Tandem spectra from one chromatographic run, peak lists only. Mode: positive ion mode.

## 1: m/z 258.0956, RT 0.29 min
78.9913;3.5 84.0131;5.0 86.0658;16.8 96.0148;4.1 96.9986;5.0 98.9545;9.3 104.0794;48.6 110.0338;3.2 118.0590;5.4 120.0546;5.0 124.0138;100.0 124.9747;79.0 125.0157;6.2 126.0411;9.6 130.0254;4.4 136.0154;5.0 142.9845;3.6 153.0405;4.0 166.0407;5.8 172.0765;3.6 184.0549;38.3 258.0957;5.0

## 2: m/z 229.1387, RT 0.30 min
70.0313;6.5 78.9894;5.5 84.0504;11.3 96.0377;4.2 98.9470;8.4 112.0219;6.4 114.0275;25.9 116.0429;3.6 124.0523;5.5 137.0829;6.7 142.0253;4.2 142.0625;100.0 143.0648;7.5 144.0760;6.6 144.9249;5.2 149.0022;3.5 150.0356;5.0 152.0489;5.3 165.0795;8.5 186.0916;4.6 229.1388;95.0

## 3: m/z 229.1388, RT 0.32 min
69.0003;3.5 70.0325;15.6 71.0349;3.2 84.0143;4.4 84.0488;4.0 85.0070;3.4 96.0513;6.6 114.0270;6.6 114.0641;10.0 126.0655;3.6 134.0352;3.9 142.0626;100.0 143.0676;3.8 165.0814;4.3 168.0823;4.2 170.0623;7.4 229.1390;69.3

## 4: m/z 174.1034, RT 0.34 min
69.0008;12.6 70.0324;69.4 71.0273;54.7 82.0384;3.8 83.0249;4.5 85.0462;5.7 86.0301;28.0 87.0143;68.2 88.0177;5.8 88.0557;6.9 96.0150;5.7 96.0539;8.4 99.0159;3.9 102.0265;3.6 108.0519;5.1 112.0594;23.7 130.0611;4.3 138.0427;12.5 139.0465;3.8 146.0453;3.4 156.0895;3.3 172.0855;3.7 174.1026;100.0

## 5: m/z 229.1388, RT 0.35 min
70.0322;17.8 84.0497;12.1 94.0352;2.7 96.0510;5.5 98.0294;4.1 114.0285;11.6 114.0634;2.9 116.0453;5.3 124.0505;5.0 138.0328;2.2 140.0464;2.7 142.0627;100.0 143.0656;4.8 154.0635;3.7 165.0802;5.5 170.0614;4.5 172.0763;4.7 229.1390;75.6

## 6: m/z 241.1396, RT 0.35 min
84.0142;0.7 84.0503;6.6 98.0309;0.6 98.0688;1.1 100.0824;0.6 123.0564;0.5 124.0498;0.5 126.0305;1.6 126.0664;0.6 128.0820;4.0 134.0357;0.7 136.0147;0.5 136.0538;0.6 144.0788;2.6 150.0323;0.6 162.9938;0.6 168.0822;2.5 196.0788;14.5 197.0803;1.0 213.1422;2.2 241.1398;100.0

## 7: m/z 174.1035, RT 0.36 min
68.9995;13.1 70.0315;14.5 71.0276;76.2 83.0287;6.0 84.9282;2.1 86.0298;26.8 87.0136;100.0 88.0172;10.2 88.0562;13.4 91.0247;2.7 96.0506;2.1 97.0119;2.0 103.0255;5.0 112.0601;6.5 121.9926;2.1 128.0261;5.4 130.0401;17.9 146.0370;19.0 156.0902;3.2 158.1060;2.4 174.1037;86.8

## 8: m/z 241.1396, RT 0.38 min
70.0331;1.4 81.0009;0.6 82.0361;0.8 84.0501;4.7 96.0208;0.9 98.0678;1.8 114.0269;0.5 116.0440;0.8 123.0183;0.6 126.0282;0.6 126.0662;0.7 128.0829;5.5 134.0677;0.5 144.0785;3.7 152.0842;1.2 168.0818;3.6 196.0786;11.3 197.0819;0.8 198.0990;0.5 213.1456;1.0 241.1395;100.0

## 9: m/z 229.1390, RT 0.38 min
70.0321;16.1 82.0353;2.4 84.0508;5.9 96.0522;5.7 114.0274;10.0 114.0669;4.6 116.0428;2.2 124.0507;6.1 126.0651;2.5 142.0630;100.0 143.0658;4.9 154.0634;2.1 170.0598;3.9 172.0752;2.8 229.1386;87.1

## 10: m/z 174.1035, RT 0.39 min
68.9998;6.6 70.0319;7.1 71.0276;64.1 72.0307;4.7 83.0180;3.8 86.0297;35.7 87.0137;100.0 88.0173;4.7 88.0597;5.2 98.0329;4.3 101.0658;3.6 103.0275;7.9 111.0274;10.0 128.0237;17.3 130.0402;55.9 133.0284;4.3 146.0368;56.5 147.0396;4.4 174.1031;93.4

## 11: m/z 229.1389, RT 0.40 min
70.0318;14.5 84.0497;4.4 96.0512;5.4 98.0308;3.6 114.0286;8.4 114.0649;5.3 124.0505;6.1 142.0630;100.0 143.0659;4.6 170.0604;7.3 229.1385;91.7

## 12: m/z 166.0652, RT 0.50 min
77.0066;5.2 79.0223;3.4 91.0244;11.2 93.0403;6.7 102.0188;2.7 103.0259;86.4 104.0292;4.8 119.0471;2.2 120.0546;100.0 121.0581;8.5

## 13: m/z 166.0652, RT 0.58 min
77.0060;4.4 79.0229;5.6 91.0247;11.1 93.0407;7.5 102.0164;2.5 103.0261;92.3 104.0306;6.4 105.0168;3.5 118.0387;3.2 119.0465;3.1 120.0546;100.0 121.0571;5.9

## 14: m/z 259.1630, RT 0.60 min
84.0130;5.0 86.0295;16.4 87.0148;6.8 91.0229;6.7 93.0419;7.3 119.0594;5.9 121.0374;5.8 125.0329;6.1 130.0284;5.0 151.0588;5.6 154.0633;47.6 155.0670;8.7 171.0136;5.2 172.0758;100.0 173.0777;5.9 192.0474;5.0 225.9817;4.9 259.1634;10.8

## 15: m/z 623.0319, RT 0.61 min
125.9661;4.0 269.9229;5.1 289.9308;6.7 290.9155;4.3 329.9493;4.0 331.9438;11.8 333.9411;4.1 351.9516;8.4 353.9478;5.6 373.9573;4.2 393.9642;25.4 395.9601;5.4 413.9698;14.8 415.9672;14.3 455.9819;18.8 457.9798;5.0 475.9894;21.0 477.9853;37.0 478.9834;4.8 540.0037;94.3 541.0062;10.0 558.0153;28.9 623.0314;100.0

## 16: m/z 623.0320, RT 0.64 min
125.9659;4.0 269.9230;4.9 287.9355;4.0 289.9320;6.1 290.9148;4.3 291.9269;4.1 309.9408;3.9 311.9355;4.7 329.9465;4.4 331.9441;12.5 333.9395;3.7 351.9515;7.9 353.9481;4.5 393.9637;24.1 395.9604;4.4 413.9707;14.5 415.9669;15.1 455.9826;19.9 457.9794;5.3 475.9901;22.2 477.9851;38.9 478.9812;3.7 540.0043;100.0 541.0069;10.3 558.0149;32.4 623.0308;99.3

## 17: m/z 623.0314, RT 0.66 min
125.9661;3.6 269.9239;4.2 287.9371;5.1 289.9313;7.6 290.9164;4.5 291.9263;4.2 329.9501;4.6 331.9443;14.4 333.9399;4.1 351.9521;9.8 353.9476;5.9 373.9565;4.7 393.9638;23.6 395.9607;4.6 413.9715;15.4 415.9674;14.2 455.9836;21.3 457.9781;6.0 475.9900;23.0 477.9858;35.9 478.9802;4.7 540.0043;96.3 541.0058;9.2 558.0152;30.5 623.0319;100.0

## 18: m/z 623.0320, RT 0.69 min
125.9660;3.9 269.9246;4.2 274.9184;4.1 287.9364;3.8 289.9313;8.4 290.9162;3.7 331.9447;11.9 351.9505;7.1 353.9469;4.3 373.9569;3.9 393.9644;20.1 413.9721;13.2 415.9680;14.5 455.9831;19.8 457.9799;5.8 475.9903;22.1 477.9852;37.6 540.0040;93.0 541.0068;10.6 558.0151;31.4 623.0319;100.0

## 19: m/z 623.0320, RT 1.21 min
269.9238;4.0 287.9366;3.9 289.9312;7.9 290.9143;4.6 311.9362;4.0 331.9448;13.2 351.9521;10.5 353.9456;5.1 373.9571;4.6 393.9638;22.5 395.9597;5.0 413.9715;14.5 415.9677;13.9 455.9825;19.1 457.9773;6.3 475.9900;21.8 477.9855;36.0 478.9796;4.1 540.0046;100.0 541.0056;9.3 558.0153;31.7 559.0149;3.9 623.0316;98.7

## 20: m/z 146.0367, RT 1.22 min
77.0058;5.0 91.0241;16.4 95.0196;2.3 104.0217;4.9 117.0306;9.8 118.0373;7.9 128.0246;9.9 146.0371;100.0

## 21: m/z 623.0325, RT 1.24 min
125.9662;4.0 269.9226;4.0 287.9351;4.8 289.9320;7.4 290.9155;6.2 291.9285;5.3 311.9366;4.2 331.9434;13.7 351.9513;8.6 353.9476;4.6 393.9641;21.7 413.9708;15.0 415.9665;14.0 455.9836;21.0 457.9798;6.6 475.9910;20.6 477.9853;37.2 540.0037;96.6 541.0051;10.9 558.0159;34.0 623.0318;100.0

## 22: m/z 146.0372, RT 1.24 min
65.0050;1.3 77.0047;2.0 79.0230;0.9 91.0245;14.5 92.0284;1.0 93.0281;1.2 104.0213;6.4 105.0156;1.1 116.0245;1.1 117.0305;8.9 118.0385;6.9 119.0405;0.9 128.0242;6.1 129.0241;1.0 146.0369;100.0

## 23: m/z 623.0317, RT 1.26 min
269.9233;4.6 287.9357;4.2 289.9324;5.9 290.9145;5.0 291.9262;4.4 329.9505;4.0 331.9453;12.1 333.9405;4.4 351.9524;10.0 353.9480;4.5 373.9556;4.7 393.9638;20.6 413.9709;14.1 415.9665;13.8 455.9834;17.5 457.9793;6.6 475.9896;23.2 477.9858;37.4 478.9802;3.9 540.0045;98.1 541.0062;9.2 558.0156;28.9 623.0325;100.0

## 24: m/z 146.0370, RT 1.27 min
77.0081;2.6 91.0242;16.1 104.0213;5.4 105.0114;1.6 115.0296;0.9 117.0315;11.7 118.0386;8.1 119.0386;1.0 128.0242;9.1 146.0369;100.0

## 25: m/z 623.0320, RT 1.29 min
125.9661;3.8 269.9251;4.5 287.9365;4.4 289.9304;7.1 290.9152;4.9 291.9262;4.4 329.9485;4.8 331.9445;12.7 333.9390;4.4 351.9509;8.9 353.9474;6.2 373.9572;4.5 393.9637;21.0 395.9590;3.8 413.9704;13.1 415.9659;14.6 455.9825;19.7 457.9777;6.3 475.9893;20.7 477.9857;39.4 478.9803;3.8 540.0040;100.0 541.0048;10.4 558.0152;34.9 623.0325;95.8

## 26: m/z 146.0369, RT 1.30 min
77.0069;3.2 91.0243;13.2 92.0260;2.0 93.0265;1.1 94.0364;1.1 95.0190;1.7 104.0219;8.1 105.0159;1.6 116.0229;1.2 117.0305;7.1 118.0375;7.7 128.0237;8.4 146.0369;100.0

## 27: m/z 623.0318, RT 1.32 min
125.9668;4.5 269.9233;4.6 289.9314;7.7 290.9164;4.9 291.9265;4.2 329.9484;4.4 331.9443;12.2 333.9393;3.8 351.9518;7.5 353.9462;4.3 373.9546;4.7 393.9643;21.4 395.9590;4.3 413.9704;14.9 415.9676;12.1 455.9839;19.4 457.9791;5.9 475.9890;24.6 477.9852;39.5 540.0040;96.9 541.0071;9.7 558.0154;34.3 623.0311;100.0

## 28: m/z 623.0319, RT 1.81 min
287.9368;3.9 289.9300;5.9 290.9166;3.7 291.9261;4.6 329.9493;3.9 331.9441;11.7 351.9513;6.5 353.9472;3.8 373.9572;3.8 393.9643;21.6 395.9600;4.6 413.9707;12.4 415.9660;14.4 455.9832;17.9 457.9785;5.2 475.9895;19.1 477.9858;34.5 478.9827;3.9 540.0042;88.2 541.0087;8.9 558.0149;30.2 623.0311;100.0

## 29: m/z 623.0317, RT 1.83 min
269.9234;4.6 287.9357;3.8 289.9318;7.1 290.9167;5.3 291.9257;3.8 311.9379;3.9 331.9443;12.7 333.9412;4.3 351.9519;8.1 353.9480;4.3 393.9636;23.2 395.9598;4.1 413.9720;13.5 415.9669;14.6 455.9841;18.2 457.9806;5.9 475.9897;23.8 477.9854;36.8 540.0045;92.9 541.0068;10.3 558.0153;30.8 559.0170;4.0 623.0325;100.0

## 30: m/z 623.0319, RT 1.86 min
125.9661;4.2 269.9255;4.0 287.9373;3.9 289.9303;6.2 290.9156;4.5 291.9282;3.8 331.9448;10.6 333.9396;3.9 351.9522;8.0 353.9464;4.9 373.9546;3.9 393.9637;23.0 395.9590;4.7 413.9715;14.9 415.9656;14.0 455.9822;19.7 457.9780;6.5 475.9905;22.7 477.9853;36.3 478.9819;3.9 540.0042;95.6 541.0060;11.7 558.0145;31.3 623.0319;100.0

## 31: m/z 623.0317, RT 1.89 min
269.9245;3.8 287.9361;4.8 289.9319;7.9 290.9164;4.1 291.9279;3.7 311.9364;3.7 329.9471;4.1 331.9434;11.2 333.9415;4.2 349.9564;4.1 351.9516;8.5 352.9360;3.9 353.9463;4.5 373.9566;4.0 393.9637;23.5 395.9600;5.2 413.9713;16.1 415.9662;14.0 455.9839;19.0 457.9798;6.2 475.9896;22.1 477.9851;37.2 478.9816;3.9 540.0042;99.5 541.0074;9.9 558.0158;29.8 623.0322;100.0

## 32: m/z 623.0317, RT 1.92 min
125.9659;3.8 269.9236;4.9 287.9362;4.4 289.9308;7.4 290.9164;4.2 291.9258;4.6 329.9485;4.2 331.9444;11.9 351.9512;9.8 353.9479;3.8 373.9560;4.6 393.9643;21.3 395.9597;4.6 413.9702;14.9 415.9675;12.1 455.9831;19.2 457.9790;5.7 475.9894;20.5 477.9853;34.2 478.9820;3.7 540.0042;92.8 541.0060;11.2 558.0151;31.2 623.0320;100.0

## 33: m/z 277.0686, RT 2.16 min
84.9282;4.6 116.0238;4.1 144.0207;27.2 162.0345;100.0 163.0377;8.4 172.0202;6.6 190.0299;20.2 203.0715;5.4 213.0483;6.0 221.0672;4.7 231.0595;6.6

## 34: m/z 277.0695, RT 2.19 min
116.0236;3.2 135.0557;3.1 137.0362;2.7 144.0214;26.0 162.0333;100.0 163.0398;4.1 185.0488;3.0 186.0358;3.0 190.0297;10.4 213.0469;6.7 231.0606;7.2

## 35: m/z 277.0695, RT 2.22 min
109.0388;5.8 144.0200;29.5 162.0334;100.0 163.0371;14.8 176.0513;5.2 179.0235;5.5 185.0590;10.0 190.0314;19.3 213.0508;8.7 216.1184;4.9 231.0618;6.8 259.0602;7.9

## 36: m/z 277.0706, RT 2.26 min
108.0636;5.3 119.0604;4.9 120.0594;5.1 128.0353;4.9 144.0214;36.6 162.0343;100.0 163.0338;5.8 164.0428;5.2 185.0515;9.6 190.0317;22.2 213.0494;5.8 231.0625;5.8 235.0771;17.9 253.0884;7.3 260.1099;5.8

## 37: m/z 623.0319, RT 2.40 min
125.9660;4.0 269.9233;4.9 287.9341;5.0 289.9315;8.2 290.9167;4.3 291.9283;4.3 329.9484;4.9 331.9441;13.5 333.9394;5.2 351.9530;7.1 353.9459;4.7 373.9578;4.0 393.9631;23.5 395.9595;5.5 413.9714;16.1 415.9677;13.7 455.9826;19.6 457.9788;5.7 475.9893;23.3 477.9861;40.2 478.9843;4.1 540.0036;97.5 541.0060;10.1 558.0150;30.7 559.0150;3.8 623.0314;100.0

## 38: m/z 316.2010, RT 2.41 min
81.0386;12.7 84.0507;7.0 95.0492;2.5 96.0153;2.1 102.0631;100.0 103.0677;7.2 109.0373;2.7 115.0122;6.4 121.0744;4.4 123.0907;29.4 128.0822;7.4 135.0584;2.8 157.0782;2.5 159.0568;2.8 159.0919;3.2 173.1073;2.3 183.0941;2.5 184.1510;2.4 239.0566;2.0 302.1595;2.1 316.2014;17.0

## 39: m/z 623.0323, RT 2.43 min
269.9244;4.5 274.9189;4.2 287.9361;4.0 289.9328;7.5 290.9143;4.2 311.9381;3.9 329.9478;4.6 331.9447;13.2 351.9525;7.4 353.9476;5.5 393.9636;22.2 395.9576;3.7 413.9712;15.6 415.9677;13.5 455.9829;18.0 457.9778;5.2 475.9911;23.0 477.9856;36.2 478.9858;3.7 540.0038;95.3 541.0058;10.1 558.0156;30.7 623.0322;100.0

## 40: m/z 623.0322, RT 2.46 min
269.9250;4.1 287.9373;3.8 289.9316;6.5 290.9160;4.5 291.9268;4.5 331.9437;10.2 333.9417;4.2 351.9518;8.8 353.9451;4.3 373.9587;4.5 393.9638;19.8 395.9590;4.1 413.9712;15.2 415.9658;13.2 455.9828;17.9 457.9790;6.4 475.9905;20.0 477.9859;34.8 540.0042;100.0 541.0067;10.7 558.0156;29.0 623.0320;98.5

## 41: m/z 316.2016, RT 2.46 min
72.0485;3.5 79.0210;2.4 81.0388;9.2 84.0502;11.8 86.0650;5.0 95.0577;3.4 102.0630;100.0 103.0664;7.4 115.0116;16.8 119.0597;2.4 121.0386;2.3 121.0763;2.5 123.0904;38.7 124.0945;2.4 128.0823;8.8 129.0844;2.6 131.0610;2.5 139.0497;2.8 145.0797;2.3 151.0169;2.7 173.0744;2.9 173.1067;4.4 179.0485;2.7 184.1502;5.2 200.0879;2.4 201.1035;3.5 223.0467;2.9 316.1978;19.6

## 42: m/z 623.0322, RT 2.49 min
269.9261;4.3 289.9312;7.1 290.9156;5.4 329.9477;3.9 331.9442;13.2 351.9518;10.6 353.9465;4.2 373.9576;4.2 393.9639;29.0 395.9598;4.9 413.9706;16.8 415.9675;12.5 455.9824;21.0 457.9794;6.6 475.9889;23.9 477.9861;38.4 478.9826;3.8 540.0038;100.0 541.0052;12.6 558.0146;32.6 559.0179;4.0 623.0321;97.3

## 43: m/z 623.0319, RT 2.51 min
269.9251;4.0 289.9325;6.9 290.9168;4.3 329.9474;4.2 331.9444;11.7 351.9528;8.2 353.9474;5.0 373.9569;4.8 393.9639;20.6 413.9710;13.2 415.9680;11.2 455.9833;19.4 457.9787;5.5 475.9895;18.7 477.9853;32.5 540.0045;94.1 541.0048;10.3 558.0153;31.3 623.0312;100.0

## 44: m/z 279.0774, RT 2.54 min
65.0031;2.1 80.0178;2.8 92.0200;21.9 93.0254;2.3 95.0308;3.6 108.0168;63.6 109.0220;5.2 110.0301;2.4 122.0444;9.6 124.0614;100.0 125.0627;7.8 135.0217;2.4 155.9888;55.8 186.0137;29.8 204.0263;61.0 205.0288;5.2 213.0969;20.9 214.1011;3.4 219.0130;3.6 231.0988;3.2 237.0566;2.0 263.0072;2.3 279.0775;11.1

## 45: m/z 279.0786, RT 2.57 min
65.0049;2.8 92.0201;26.4 93.0261;2.6 95.0312;5.8 107.0329;2.8 108.0171;62.9 109.0206;4.3 110.0323;3.8 122.0456;8.5 123.0521;3.9 124.0614;100.0 125.0484;3.2 125.0639;8.1 155.9892;40.5 156.9915;3.0 186.0138;26.3 204.0260;52.8 205.0289;2.2 213.0965;21.5 279.0782;9.2

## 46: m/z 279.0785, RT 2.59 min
65.0047;2.8 92.0197;29.8 93.0249;2.7 95.0317;6.4 107.0316;2.7 108.0169;67.4 109.0204;4.2 110.0336;4.9 122.0459;8.5 124.0614;100.0 125.0455;3.9 125.0656;7.0 155.9894;44.0 186.0138;27.3 187.0148;2.3 196.0686;2.1 204.0259;55.2 205.0300;5.0 213.0965;18.9 214.0990;2.9 279.0777;10.6

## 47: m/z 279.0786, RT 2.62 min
65.0045;2.5 92.0198;29.6 93.0252;2.7 95.0311;5.7 107.0324;2.3 108.0169;61.1 109.0207;4.4 110.0330;4.1 122.0455;7.6 123.0540;3.5 124.0614;100.0 125.0454;4.1 125.0645;6.9 155.9895;46.6 156.9919;2.5 186.0141;28.5 204.0260;47.7 205.0279;4.4 213.0966;21.3 279.0797;8.8

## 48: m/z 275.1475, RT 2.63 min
83.0550;54.0 85.0097;74.8 91.0244;46.1 92.0196;30.4 93.0404;52.8 95.0568;45.6 105.0421;20.1 108.0168;87.9 109.0371;14.7 109.0742;25.4 111.0533;17.8 119.0595;69.0 121.0389;14.6 123.0558;17.3 124.0613;100.0 136.0883;26.5 137.0724;36.1 139.0511;35.4 154.1005;83.5 155.9898;32.3 164.0872;41.8 165.0697;42.2 182.0974;58.3 186.0159;19.8 200.1105;19.4 204.0254;36.4 225.1072;14.6 275.1455;34.9

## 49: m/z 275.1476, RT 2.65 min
74.0283;22.2 79.0222;20.5 83.0545;76.0 85.0077;97.5 91.0248;52.8 93.0405;55.8 95.0564;59.5 105.0422;18.5 107.0574;16.0 108.0158;21.1 109.0742;22.9 111.0532;35.2 117.0424;17.6 119.0593;83.3 121.0388;26.0 123.0540;16.7 124.0627;20.8 136.0876;27.6 137.0713;67.4 139.0514;17.1 147.0575;42.8 154.1008;100.0 162.0705;22.7 164.0859;47.5 165.0698;53.5 182.0975;86.2 200.1075;19.7 275.1482;25.1

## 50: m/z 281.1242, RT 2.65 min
92.0190;20.0 95.0326;5.7 103.0262;10.8 108.0169;56.1 109.0207;5.0 119.0592;7.2 120.0542;51.5 121.0569;6.7 122.0461;5.9 123.0526;6.3 124.0614;100.0 125.0641;7.4 131.0609;9.2 133.0782;7.7 135.0566;5.5 142.0545;5.4 143.0621;10.7 145.0781;5.7 155.9888;31.3 156.9908;6.3 186.0135;16.4 187.0908;6.0 204.0253;49.4 206.0228;10.7 213.0969;14.9 279.0770;6.5 279.1102;5.3 281.1234;20.3

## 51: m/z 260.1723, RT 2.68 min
84.9980;100.0 93.0400;5.1 97.0366;10.1 107.0213;5.5 107.0580;8.2 109.0369;6.3 117.0422;4.4 119.0620;5.4 121.0392;4.3 123.0546;7.1 126.0219;4.7 131.0596;5.7 135.0537;3.8 139.0522;4.0 144.0786;8.4 159.0635;3.9 163.0555;4.3 163.0914;4.0 174.0790;3.4 179.0875;4.3 185.0803;3.0 195.0790;4.0 201.0964;10.3

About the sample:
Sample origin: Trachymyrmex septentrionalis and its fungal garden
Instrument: impact HD
Material: fungus garden
Latitude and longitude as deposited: 39.71 N, 74.66 W
Extract: dichloromethane:methanol 2:1
Study: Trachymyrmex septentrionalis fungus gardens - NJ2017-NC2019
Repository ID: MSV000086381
